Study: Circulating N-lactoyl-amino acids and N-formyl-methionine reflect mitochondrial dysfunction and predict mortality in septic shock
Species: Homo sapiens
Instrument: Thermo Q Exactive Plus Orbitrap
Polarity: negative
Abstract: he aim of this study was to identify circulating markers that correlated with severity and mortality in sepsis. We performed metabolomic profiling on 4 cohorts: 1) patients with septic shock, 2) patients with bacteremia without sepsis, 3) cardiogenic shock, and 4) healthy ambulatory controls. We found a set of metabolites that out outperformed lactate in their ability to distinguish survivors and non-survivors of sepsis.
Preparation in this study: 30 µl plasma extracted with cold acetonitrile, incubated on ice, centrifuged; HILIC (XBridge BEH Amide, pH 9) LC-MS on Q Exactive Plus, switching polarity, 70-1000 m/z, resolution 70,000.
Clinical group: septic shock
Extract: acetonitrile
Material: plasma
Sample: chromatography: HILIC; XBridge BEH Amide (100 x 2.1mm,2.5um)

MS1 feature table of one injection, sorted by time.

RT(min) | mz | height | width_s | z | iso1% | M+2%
4.53 | 339.110 | 5.2e5 | 12 | 1 | 13 | -
4.53 | 369.134 | 3.9e5 | 6 | 1 | 17 | -
4.53 | 300.112 | 3.7e5 | 5 | - | - | -
4.53 | 137.036 | 1.9e5 | 7 | - | - | -
4.53 | 220.083 | 1.7e5 | 11 | - | - | -
4.53 | 199.059 | 1.7e5 | 14 | - | - | -
4.53 | 100.077 | 1.3e5 | 5 | - | - | -
4.53 | 338.114 | 1.2e5 | 14 | - | - | -
4.53 | 126.056 | 7.7e4 | 5 | - | - | -
4.53 | 215.129 | 7.5e4 | 7 | - | - | -
4.53 | 255.035 | 6.3e4 | 6 | - | - | -
4.53 | 285.062 | 5.9e4 | 8 | - | - | -
4.53 | 232.026 | 5.6e4 | 5 | - | - | -
4.53 | 138.019 | 4.6e4 | 29 | - | - | -
4.53 | 394.053 | 3.6e4 | 5 | - | - | -
4.53 | 345.015 | 3.5e4 | 12 | - | - | -
4.53 | 467.157 | 3.5e4 | 7 | - | - | -
4.55 | 150.040 | 5.0e5 | 6 | - | - | -
4.55 | 279.089 | 4.8e5 | 8 | 1 | 9 | -
4.55 | 155.046 | 3.4e5 | 7 | - | - | -
4.55 | 230.047 | 3.4e5 | 6 | - | - | -
4.55 | 120.996 | 2.4e5 | 7 | - | - | -
4.55 | 188.036 | 1.9e5 | 6 | - | - | -
4.55 | 206.002 | 1.7e5 | 6 | - | - | -
4.55 | 296.099 | 1.6e5 | 8 | - | - | -
4.55 | 278.093 | 1.2e5 | 8 | - | - | -
4.55 | 454.187 | 1.2e5 | 10 | 1 | 23 | -
4.55 | 319.077 | 1.1e5 | 5 | - | - | -
4.55 | 176.056 | 1.0e5 | 5 | - | - | -
4.55 | 270.040 | 9.5e4 | 6 | - | - | -
4.55 | 239.093 | 8.7e4 | 5 | - | - | -
4.55 | 312.050 | 6.8e4 | 6 | - | - | -
4.55 | 207.999 | 5.6e4 | 5 | - | - | -
4.55 | 250.075 | 5.5e4 | 8 | - | - | -
4.57 | 77.021 | 9.4e5 | 6 | - | - | -
4.57 | 258.075 | 9.1e5 | 6 | 1 | 10 | 34
4.57 | 82.030 | 7.4e5 | 10 | - | - | -
4.57 | 102.020 | 7.1e5 | 8 | - | - | -
4.57 | 222.098 | 4.6e5 | 7 | - | - | -
4.57 | 365.120 | 4.2e5 | 6 | - | - | -
4.57 | 194.046 | 3.7e5 | 11 | 1 | 12 | -
4.57 | 340.125 | 3.1e5 | 12 | 1 | 13 | -
4.57 | 367.136 | 2.4e5 | 4 | - | - | -
4.57 | 223.020 | 1.9e5 | 20 | - | - | -
4.57 | 119.031 | 1.5e5 | 5 | - | - | -
4.57 | 310.108 | 1.3e5 | 6 | - | - | -
4.57 | 285.094 | 1.3e5 | 5 | - | - | -
4.57 | 145.014 | 1.1e5 | 18 | - | - | -
4.57 | 265.057 | 1.1e5 | 5 | - | - | -
4.57 | 226.033 | 1.0e5 | 6 | - | - | -
4.57 | 201.038 | 1.0e5 | 6 | - | - | -
4.57 | 263.058 | 5.6e4 | 8 | - | - | -
4.57 | 283.009 | 4.7e4 | 10 | - | - | -
4.57 | 335.110 | 4.7e4 | 7 | - | - | -
4.57 | 141.011 | 4.6e4 | 17 | - | - | -
4.59 | 235.098 | 9.7e5 | 5 | - | - | -
4.59 | 307.084 | 8.5e5 | 8 | 1 | 13 | -
4.59 | 85.005 | 6.1e5 | 66 | - | - | -
4.59 | 415.161 | 2.8e5 | 4 | - | - | -
4.59 | 306.088 | 2.1e5 | 6 | - | - | -
4.59 | 302.661 | 1.9e5 | 6 | - | - | -
4.59 | 172.062 | 1.3e5 | 10 | - | - | -
4.59 | 527.286 | 1.2e5 | 6 | - | - | -
4.59 | 608.344 | 1.2e5 | 5 | - | - | -
4.59 | 372.097 | 9.7e4 | 7 | - | - | -
4.59 | 223.097 | 9.0e4 | 5 | - | - | -
4.59 | 364.009 | 8.3e4 | 8 | - | - | -
4.59 | 211.098 | 3.3e4 | 8 | - | - | -
4.61 | 147.030 | 6.9e5 | 10 | - | - | -
4.61 | 129.019 | 6.6e5 | 7 | 1 | 7 | -
4.61 | 303.669 | 5.1e5 | 6 | 2 | 40 | -
4.61 | 257.080 | 4.6e5 | 5 | - | - | -
4.61 | 147.066 | 3.8e5 | 5 | - | - | -
4.61 | 255.088 | 3.6e5 | 5 | - | - | -
4.61 | 100.041 | 2.6e5 | 11 | - | - | -
4.61 | 211.001 | 2.4e5 | 4 | - | - | -
4.61 | 259.013 | 1.2e5 | 5 | - | - | -
4.61 | 127.051 | 1.0e5 | 7 | - | - | -
4.61 | 410.148 | 5.6e4 | 5 | - | - | -
4.61 | 189.092 | 5.2e4 | 10 | - | - | -
4.61 | 335.079 | 5.2e4 | 13 | - | - | -
4.61 | 174.041 | 3.4e4 | 12 | - | - | -
4.63 | 331.071 | 9.6e5 | 8 | - | - | -
4.63 | 299.098 | 6.2e5 | 10 | 1 | 12 | -
4.63 | 351.105 | 4.1e5 | 5 | - | - | -
4.63 | 163.061 | 3.5e5 | 7 | - | - | -
4.63 | 157.025 | 2.4e5 | 5 | - | - | -
4.63 | 215.104 | 2.0e5 | 10 | - | - | -
4.63 | 173.057 | 1.8e5 | 11 | - | - | -
4.63 | 234.976 | 1.7e5 | 69 | - | - | -
4.63 | 301.060 | 1.4e5 | 8 | - | - | -
4.63 | 282.083 | 1.3e5 | 7 | - | - | -
4.63 | 305.023 | 7.7e4 | 17 | - | - | -
4.63 | 322.114 | 6.7e4 | 8 | - | - | -
4.63 | 116.934 | 6.7e4 | 51 | - | - | -
4.63 | 182.989 | 5.9e4 | 13 | - | - | -
4.63 | 408.131 | 5.8e4 | 11 | - | - | -
4.63 | 313.114 | 5.7e4 | 10 | - | - | -
4.63 | 164.978 | 5.4e4 | 17 | - | - | -
4.63 | 147.947 | 4.9e4 | 34 | - | - | -
4.63 | 310.151 | 4.9e4 | 5 | - | - | -
4.63 | 152.007 | 4.9e4 | 6 | - | - | -
4.63 | 413.121 | 3.9e4 | 7 | - | - | -
4.63 | 142.996 | 3.6e4 | 14 | - | - | -
4.65 | 176.093 | 1.0e6 | 5 | 1 | 8 | -
4.65 | 154.062 | 8.6e5 | 6 | - | - | -
4.65 | 334.126 | 8.4e5 | 5 | - | - | -
4.65 | 202.109 | 7.4e5 | 6 | - | - | -
4.65 | 99.007 | 3.9e5 | 23 | - | - | -
4.65 | 326.125 | 3.3e5 | 7 | 1 | 21 | -
4.65 | 283.030 | 3.3e5 | 7 | - | - | -
4.65 | 198.114 | 2.7e5 | 7 | - | - | -
4.65 | 132.997 | 1.5e5 | 10 | - | - | -
4.65 | 261.059 | 1.4e5 | 8 | - | - | -
4.65 | 141.067 | 1.3e5 | 5 | - | - | -
4.65 | 332.145 | 1.2e5 | 6 | - | - | -
4.65 | 100.986 | 1.1e5 | 20 | - | - | -
4.65 | 173.082 | 8.9e4 | 9 | - | - | -
4.65 | 282.034 | 8.9e4 | 6 | - | - | -
4.65 | 235.020 | 7.9e4 | 6 | - | - | -
4.65 | 765.335 | 7.5e4 | 7 | - | - | -
4.65 | 178.072 | 7.0e4 | 4 | - | - | -
4.65 | 543.281 | 6.7e4 | 9 | - | - | -
4.65 | 340.071 | 6.1e4 | 5 | - | - | -
4.65 | 205.052 | 5.3e4 | 6 | - | - | -
4.65 | 609.329 | 5.1e4 | 7 | - | - | -
4.65 | 343.062 | 3.8e4 | 6 | - | - | -
4.67 | 213.113 | 1.3e5 | 13 | - | - | -
4.67 | 132.030 | 7.2e4 | 12 | - | - | -
4.67 | 215.043 | 7.2e4 | 11 | - | - | -
4.67 | 135.030 | 5.1e4 | 8 | - | - | -
4.67 | 158.046 | 3.4e4 | 5 | - | - | -
4.69 | 204.014 | 5.2e5 | 7 | - | - | -
4.69 | 339.056 | 2.7e5 | 16 | 1 | 12 | -
4.69 | 209.057 | 2.3e5 | 5 | - | - | -
4.69 | 286.017 | 1.6e5 | 6 | - | - | -
4.69 | 346.038 | 1.4e5 | 6 | - | - | -
4.69 | 266.014 | 1.3e5 | 6 | - | - | -
4.69 | 217.037 | 9.7e4 | 13 | - | - | -
4.69 | 241.988 | 9.1e4 | 11 | - | - | -
4.69 | 225.088 | 6.2e4 | 14 | - | - | -
4.69 | 175.061 | 5.7e4 | 21 | - | - | -
4.69 | 201.113 | 5.3e4 | 6 | - | - | -
4.69 | 336.151 | 4.8e4 | 14 | - | - | -
4.69 | 209.067 | 4.4e4 | 7 | - | - | -
4.69 | 388.037 | 4.2e4 | 8 | - | - | -
4.69 | 428.041 | 3.7e4 | 6 | - | - | -
4.71 | 264.035 | 6.0e5 | 13 | 1 | 9 | -
4.71 | 142.087 | 5.3e5 | 4 | - | - | -
4.71 | 239.991 | 3.0e5 | 12 | - | - | -
4.71 | 469.056 | 2.0e5 | 8 | - | - | -
4.71 | 332.080 | 1.5e5 | 11 | - | - | -
4.71 | 504.132 | 1.3e5 | 7 | - | - | -
4.71 | 409.035 | 1.2e5 | 8 | - | - | -
4.71 | 277.074 | 8.9e4 | 19 | - | - | -
4.71 | 244.006 | 7.6e4 | 13 | - | - | -
4.71 | 338.060 | 7.4e4 | 18 | - | - | -
4.71 | 349.051 | 6.7e4 | 5 | - | - | -
4.71 | 267.010 | 6.4e4 | 8 | - | - | -
4.71 | 136.991 | 3.8e4 | 18 | - | - | -
4.73 | 311.666 | 2.5e5 | 6 | - | - | -
4.73 | 226.058 | 2.2e5 | 9 | - | - | -
4.73 | 397.116 | 2.1e5 | 11 | - | - | -
4.73 | 181.953 | 9.8e4 | 12 | - | - | -
4.73 | 445.012 | 9.0e4 | 9 | - | - | -
4.73 | 125.900 | 7.1e4 | 19 | - | - | -
4.73 | 529.094 | 5.0e4 | 6 | - | - | -
4.73 | 189.077 | 4.4e4 | 13 | - | - | -
4.73 | 119.045 | 3.9e4 | 27 | - | - | -
4.75 | 336.657 | 6.6e5 | 6 | 2 | 32 | -
4.75 | 214.102 | 3.6e5 | 6 | - | - | -
4.75 | 403.027 | 3.5e5 | 8 | - | - | -
4.75 | 673.192 | 2.7e5 | 6 | 1 | 28 | -
4.75 | 182.113 | 2.6e5 | 7 | - | - | -
4.75 | 322.065 | 2.5e5 | 7 | - | - | -
4.75 | 797.096 | 2.4e5 | 7 | 1 | 24 | -
4.75 | 305.039 | 2.2e5 | 6 | - | - | -
4.75 | 608.048 | 2.2e5 | 7 | - | - | -
4.75 | 403.122 | 1.8e5 | 6 | - | - | -
4.75 | 674.321 | 1.7e5 | 7 | 1 | 60 | -
4.75 | 211.002 | 1.6e5 | 7 | - | - | -
4.75 | 362.096 | 1.6e5 | 11 | - | - | -
4.75 | 561.120 | 1.2e5 | 5 | - | - | -
4.75 | 327.066 | 1.2e5 | 8 | - | - | -
4.75 | 182.050 | 1.2e5 | 7 | - | - | -
4.75 | 139.020 | 8.9e4 | 7 | - | - | -
4.75 | 106.044 | 7.7e4 | 5 | - | - | -
4.75 | 243.055 | 5.3e4 | 11 | - | - | -
4.75 | 396.120 | 4.9e4 | 8 | - | - | -
4.75 | 97.018 | 4.2e4 | 6 | - | - | -
4.75 | 370.113 | 3.8e4 | 9 | - | - | -
4.75 | 265.014 | 3.3e4 | 6 | - | - | -
4.77 | 356.099 | 6.8e5 | 6 | 1 | 25 | -
4.77 | 468.171 | 6.7e5 | 6 | 1 | 16 | -
4.77 | 385.088 | 5.5e5 | 6 | 1 | 18 | -
4.77 | 222.135 | 4.7e5 | 9 | - | - | -
4.77 | 166.003 | 2.1e5 | 9 | - | - | -
4.77 | 163.040 | 1.3e5 | 6 | - | - | -
4.77 | 590.109 | 1.2e5 | 6 | - | - | -
4.77 | 202.049 | 9.5e4 | 5 | - | - | -
4.77 | 383.122 | 7.0e4 | 5 | - | - | -
4.77 | 181.064 | 6.8e4 | 6 | - | - | -
4.77 | 766.141 | 6.8e4 | 5 | - | - | -
4.77 | 158.939 | 6.8e4 | 20 | - | - | -
4.77 | 373.125 | 6.7e4 | 8 | - | - | -
4.77 | 555.154 | 6.1e4 | 7 | - | - | -
4.77 | 641.319 | 5.7e4 | 15 | - | - | -
4.77 | 539.138 | 5.7e4 | 5 | - | - | -
4.77 | 304.978 | 4.1e4 | 5 | - | - | -
4.77 | 301.083 | 3.7e4 | 5 | - | - | -
4.77 | 331.082 | 3.7e4 | 8 | - | - | -
4.79 | 324.073 | 4.4e5 | 7 | 1 | 13 | -
4.79 | 112.015 | 4.2e5 | 9 | - | - | -
4.79 | 262.070 | 3.8e5 | 7 | - | - | -
4.79 | 122.000 | 3.7e5 | 8 | - | - | -
4.79 | 541.265 | 3.7e5 | 7 | - | - | -
4.79 | 140.023 | 2.3e5 | 9 | - | - | -
4.79 | 243.018 | 1.3e5 | 10 | - | - | -
4.79 | 281.957 | 1.2e5 | 8 | - | - | -
4.79 | 192.030 | 1.1e5 | 19 | - | - | -
4.79 | 263.018 | 8.5e4 | 18 | - | - | -
4.79 | 410.148 | 8.4e4 | 6 | - | - | -
4.79 | 157.050 | 6.5e4 | 25 | - | - | -
4.79 | 320.161 | 6.3e4 | 11 | - | - | -
4.79 | 467.091 | 5.3e4 | 7 | - | - | -
4.79 | 373.043 | 4.4e4 | 15 | - | - | -
4.79 | 127.897 | 4.2e4 | 14 | - | - | -
4.81 | 111.031 | 4.5e5 | 9 | - | - | -
4.81 | 736.131 | 3.3e5 | 5 | - | - | -
4.81 | 217.083 | 1.9e5 | 8 | - | - | -
4.81 | 88.988 | 8.7e4 | 13 | - | - | -
4.81 | 136.040 | 5.1e4 | 12 | - | - | -
4.81 | 344.073 | 3.5e4 | 7 | - | - | -
4.83 | 82.954 | 9.2e5 | 60 | - | - | -
4.83 | 103.040 | 8.1e5 | 8 | - | - | -
4.83 | 675.166 | 4.4e5 | 5 | 1 | 30 | -
4.83 | 84.951 | 3.7e5 | 30 | - | - | -
4.83 | 278.981 | 2.2e5 | 12 | - | - | -
4.83 | 182.004 | 1.9e5 | 9 | - | - | -
4.83 | 200.986 | 1.7e5 | 10 | - | - | -
4.83 | 165.023 | 1.7e5 | 6 | - | - | -
4.83 | 194.906 | 1.3e5 | 13 | - | - | -
4.83 | 146.025 | 1.3e5 | 54 | - | - | -
4.83 | 200.969 | 1.1e5 | 7 | - | - | -
4.83 | 379.069 | 8.1e4 | 14 | - | - | -
4.83 | 219.034 | 7.6e4 | 9 | - | - | -
4.83 | 80.965 | 6.1e4 | 7 | - | - | -
4.83 | 536.163 | 5.1e4 | 6 | - | - | -
4.83 | 244.094 | 5.1e4 | 5 | - | - | -
4.83 | 199.007 | 5.0e4 | 8 | - | - | -
4.85 | 473.085 | 7.6e5 | 5 | 1 | 23 | -
4.85 | 117.069 | 5.0e5 | 5 | - | - | -
4.85 | 150.056 | 4.9e5 | 6 | - | - | -
4.85 | 348.070 | 4.7e5 | 5 | - | - | -
4.85 | 513.141 | 3.3e5 | 5 | - | - | -
4.85 | 483.148 | 3.2e5 | 5 | - | - | -
4.85 | 134.028 | 2.9e5 | 6 | - | - | -
4.85 | 156.053 | 2.8e5 | 7 | - | - | -
4.85 | 415.161 | 2.6e5 | 11 | 1 | 28 | -
4.85 | 182.114 | 2.5e5 | 6 | - | - | -
4.85 | 426.014 | 2.3e5 | 5 | - | - | -
4.85 | 197.082 | 2.1e5 | 8 | - | - | -
4.85 | 389.084 | 1.8e5 | 5 | - | - | -
4.85 | 189.088 | 1.7e5 | 6 | - | - | -
4.85 | 471.126 | 1.4e5 | 5 | - | - | -
4.85 | 145.014 | 1.3e5 | 18 | - | - | -
4.85 | 534.050 | 1.2e5 | 8 | - | - | -
4.85 | 333.057 | 9.8e4 | 8 | - | - | -
4.85 | 136.007 | 8.5e4 | 5 | - | - | -
4.85 | 343.995 | 7.7e4 | 9 | - | - | -
4.85 | 122.025 | 7.2e4 | 47 | - | - | -
4.85 | 135.895 | 6.5e4 | 7 | - | - | -
4.85 | 72.017 | 5.4e4 | 16 | - | - | -
4.87 | 329.029 | 1.0e6 | 9 | 1 | 5 | -
4.87 | 198.075 | 6.0e5 | 7 | - | - | -
4.87 | 74.025 | 3.5e5 | 7 | - | - | -
4.87 | 339.092 | 3.4e5 | 13 | - | - | -
4.87 | 124.002 | 2.6e5 | 6 | - | - | -
4.87 | 291.109 | 1.6e5 | 5 | - | - | -
4.87 | 620.081 | 1.2e5 | 3 | - | - | -
4.87 | 181.000 | 1.1e5 | 12 | - | - | -
4.87 | 132.868 | 9.8e4 | 12 | - | - | -
4.87 | 156.064 | 9.4e4 | 8 | - | - | -
4.87 | 365.090 | 9.0e4 | 15 | - | - | -
4.87 | 381.067 | 8.4e4 | 6 | - | - | -
4.87 | 316.045 | 6.9e4 | 14 | - | - | -
4.87 | 134.865 | 6.2e4 | 9 | - | - | -
4.87 | 292.034 | 5.1e4 | 6 | - | - | -
4.89 | 103.040 | 8.1e5 | 35 | - | - | -
4.89 | 235.098 | 7.6e5 | 8 | 1 | 16 | -
4.89 | 193.017 | 7.0e5 | 13 | 1 | 7 | -
4.89 | 307.047 | 5.8e5 | 6 | - | - | -
4.89 | 134.895 | 4.2e5 | 8 | - | - | -
4.89 | 227.961 | 4.0e5 | 5 | - | - | -
4.89 | 189.040 | 2.0e5 | 6 | - | - | -
4.89 | 104.036 | 2.0e5 | 5 | - | - | -
4.89 | 257.079 | 1.6e5 | 6 | - | - | -
4.89 | 129.032 | 1.5e5 | 6 | - | - | -
4.89 | 136.892 | 1.5e5 | 11 | - | - | -
4.89 | 218.103 | 1.4e5 | 6 | - | - | -
4.89 | 176.002 | 1.3e5 | 6 | - | - | -
4.89 | 84.046 | 1.2e5 | 8 | - | - | -
4.91 | 281.067 | 8.3e5 | 7 | - | - | -
4.91 | 418.001 | 3.8e5 | 6 | - | - | -
4.91 | 499.051 | 3.7e5 | 5 | - | - | -
4.91 | 521.033 | 3.3e5 | 5 | - | - | -
4.91 | 124.011 | 3.1e5 | 6 | - | - | -
4.91 | 286.978 | 2.6e5 | 7 | - | - | -
4.91 | 88.041 | 2.3e5 | 7 | - | - | -
4.91 | 543.015 | 2.2e5 | 5 | - | - | -
4.91 | 251.018 | 2.1e5 | 6 | - | - | -
4.91 | 174.077 | 2.1e5 | 7 | - | - | -
4.91 | 564.997 | 1.9e5 | 5 | - | - | -
4.91 | 275.032 | 1.6e5 | 7 | - | - | -
4.91 | 338.109 | 1.4e5 | 9 | - | - | -
4.91 | 223.098 | 1.3e5 | 7 | - | - | -
4.91 | 210.038 | 1.1e5 | 12 | - | - | -
4.91 | 109.041 | 1.1e5 | 83 | - | - | -
4.91 | 337.095 | 1.0e5 | 7 | - | - | -
4.91 | 396.018 | 9.3e4 | 5 | - | - | -
4.91 | 353.007 | 8.7e4 | 5 | - | - | -
4.91 | 310.115 | 8.3e4 | 5 | - | - | -
4.91 | 345.097 | 8.2e4 | 5 | - | - | -
4.91 | 334.095 | 7.1e4 | 8 | - | - | -
4.91 | 137.036 | 5.6e4 | 7 | - | - | -
4.91 | 150.017 | 5.2e4 | 6 | - | - | -
4.91 | 295.119 | 5.0e4 | 5 | - | - | -
4.91 | 335.023 | 4.5e4 | 6 | - | - | -
4.93 | 206.010 | 6.5e5 | 13 | - | - | -
4.93 | 292.140 | 6.4e5 | 14 | 1 | 15 | -
4.93 | 356.115 | 4.0e5 | 6 | - | - | -
4.93 | 185.057 | 2.7e5 | 6 | - | - | -
4.93 | 156.053 | 2.6e5 | 13 | - | - | -
4.93 | 298.160 | 2.6e5 | 13 | - | - | -
4.93 | 476.025 | 2.4e5 | 7 | - | - | -
4.93 | 334.081 | 2.0e5 | 9 | - | - | -
4.93 | 417.155 | 1.7e5 | 6 | - | - | -
4.93 | 229.083 | 1.2e5 | 6 | - | - | -
4.93 | 345.003 | 9.0e4 | 7 | - | - | -
4.93 | 164.000 | 8.5e4 | 7 | - | - | -
4.93 | 623.022 | 6.8e4 | 5 | - | - | -
4.93 | 116.115 | 6.3e4 | 5 | - | - | -
4.93 | 192.034 | 5.8e4 | 6 | - | - | -
4.93 | 156.001 | 4.6e4 | 44 | - | - | -
4.95 | 255.088 | 2.6e5 | 8 | - | - | -
4.95 | 181.966 | 1.6e5 | 9 | - | - | -
4.95 | 288.014 | 1.2e5 | 8 | - | - | -
4.95 | 364.092 | 5.7e4 | 8 | - | - | -
4.95 | 411.032 | 5.7e4 | 8 | - | - | -
4.95 | 189.092 | 4.3e4 | 6 | - | - | -
4.97 | 293.069 | 6.2e5 | 5 | - | - | -
4.97 | 123.056 | 3.6e5 | 10 | - | - | -
4.97 | 151.051 | 2.4e5 | 9 | - | - | -
4.97 | 292.072 | 1.6e5 | 5 | - | - | -
4.97 | 170.059 | 9.3e4 | 6 | - | - | -
4.97 | 326.122 | 8.3e4 | 7 | - | - | -
4.98 | 245.043 | 4.3e5 | 7 | - | - | -
4.98 | 413.145 | 3.6e5 | 10 | 1 | 21 | -
4.98 | 247.041 | 1.8e5 | 5 | - | - | -
4.98 | 247.094 | 1.6e5 | 5 | - | - | -
4.98 | 116.972 | 1.2e5 | 7 | - | - | -
4.98 | 154.018 | 1.1e5 | 7 | - | - | -
4.98 | 251.065 | 6.9e4 | 5 | - | - | -
5.00 | 261.029 | 5.5e5 | 7 | - | - | -
5.00 | 264.035 | 4.6e5 | 9 | - | - | -
5.00 | 217.039 | 2.2e5 | 10 | - | - | -
5.00 | 287.161 | 2.0e5 | 6 | - | - | -
5.00 | 264.088 | 2.0e5 | 7 | - | - | -
5.00 | 213.113 | 9.4e4 | 6 | - | - | -
5.00 | 108.030 | 9.0e4 | 5 | - | - | -
5.00 | 346.038 | 7.5e4 | 6 | - | - | -
5.02 | 360.097 | 9.6e5 | 8 | - | - | -
5.02 | 355.145 | 9.0e5 | 8 | - | - | -
5.02 | 142.051 | 7.1e5 | 6 | - | - | -
5.02 | 340.125 | 3.4e5 | 6 | - | - | -
5.02 | 278.062 | 3.3e5 | 5 | - | - | -
5.02 | 116.060 | 2.0e5 | 6 | - | - | -
5.02 | 115.053 | 1.9e5 | 5 | - | - | -
5.02 | 332.130 | 1.2e5 | 5 | - | - | -
5.04 | 326.146 | 7.1e5 | 6 | - | - | -
5.04 | 366.151 | 6.2e5 | 7 | - | - | -
5.04 | 299.136 | 6.0e5 | 5 | - | - | -
5.04 | 125.007 | 5.4e5 | 8 | - | - | -
5.04 | 370.181 | 5.2e5 | 7 | - | - | -
5.04 | 248.072 | 5.1e5 | 16 | - | - | -
5.04 | 160.025 | 4.8e5 | 6 | - | - | -
5.04 | 308.135 | 4.5e5 | 5 | - | - | -
5.04 | 291.103 | 4.3e5 | 8 | - | - | -
5.04 | 202.072 | 4.1e5 | 5 | - | - | -
5.04 | 353.157 | 3.3e5 | 3 | - | - | -
5.04 | 203.067 | 2.9e5 | 7 | - | - | -
5.04 | 305.023 | 2.9e5 | 7 | - | - | -
5.04 | 568.321 | 2.5e5 | 5 | - | - | -
5.04 | 231.099 | 2.4e5 | 7 | - | - | -
5.04 | 122.028 | 2.4e5 | 5 | - | - | -
5.04 | 332.166 | 2.0e5 | 7 | - | - | -
5.04 | 280.086 | 1.9e5 | 7 | - | - | -
5.04 | 243.062 | 1.8e5 | 6 | - | - | -
5.04 | 99.020 | 1.6e5 | 62 | - | - | -
5.04 | 172.098 | 1.3e5 | 10 | - | - | -
